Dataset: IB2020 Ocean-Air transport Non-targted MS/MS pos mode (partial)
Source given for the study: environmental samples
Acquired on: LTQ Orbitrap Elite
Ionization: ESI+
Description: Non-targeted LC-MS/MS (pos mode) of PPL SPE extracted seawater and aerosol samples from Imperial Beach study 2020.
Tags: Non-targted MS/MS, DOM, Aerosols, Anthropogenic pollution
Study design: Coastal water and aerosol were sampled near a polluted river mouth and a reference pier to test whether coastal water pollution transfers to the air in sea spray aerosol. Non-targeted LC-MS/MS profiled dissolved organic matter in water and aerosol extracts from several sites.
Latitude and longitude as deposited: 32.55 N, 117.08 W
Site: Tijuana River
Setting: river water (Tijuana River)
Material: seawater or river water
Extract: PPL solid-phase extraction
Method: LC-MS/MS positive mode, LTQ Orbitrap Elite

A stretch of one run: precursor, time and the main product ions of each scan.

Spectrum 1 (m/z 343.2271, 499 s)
121.0643 999
135.0803 70
135.1164 185
143.0884 51
147.0802 49
161.0961 83
163.1479 82
173.0951 64
175.1108 46
254.2475 62
267.1742 49
269.1890 298
272.2494 93
284.1948 45
297.2197 116
298.2362 53
307.2042 59
325.2153 94

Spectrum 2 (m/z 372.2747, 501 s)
67.0537 27
81.0694 192
95.0850 200
96.0883 20
99.0436 411
100.0467 23
137.1320 470
138.1353 61
145.0488 14
155.1426 380
156.1458 41
158.1174 27
159.0649 50
313.2001 166
314.2041 37
372.2770 999

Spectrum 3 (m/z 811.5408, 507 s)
385.2097 7
811.5356 999

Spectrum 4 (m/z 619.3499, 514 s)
313.1534 128
494.2628 999
495.2706 43

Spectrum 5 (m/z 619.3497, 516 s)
313.1535 168
371.1947 31
494.2629 999
495.2678 39

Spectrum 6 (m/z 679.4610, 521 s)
679.4580 999
679.6011 30

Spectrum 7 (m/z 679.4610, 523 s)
679.4583 999

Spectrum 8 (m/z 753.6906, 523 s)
214.2522 999

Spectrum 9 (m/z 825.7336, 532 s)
69.0219 568
74.8950 624
82.1158 500
118.0607 558
142.1762 581
183.9217 872
189.0847 562
205.8758 497
214.2339 746
214.2525 999
387.2699 889
464.7918 548
468.8107 540
501.2611 526
734.6919 608

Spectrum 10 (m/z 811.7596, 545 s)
242.2835 999
243.2869 563
244.2901 126

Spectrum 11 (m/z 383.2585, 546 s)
64.0485 82
69.8824 90
94.8565 105
132.1399 88
147.0806 156
164.0476 93
204.1204 114
213.1275 153
226.0447 104
251.7243 115
304.2878 171
322.0500 89
351.2324 115
383.2618 999

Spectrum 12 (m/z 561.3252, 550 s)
560.3920 133
561.3224 999
561.3932 96
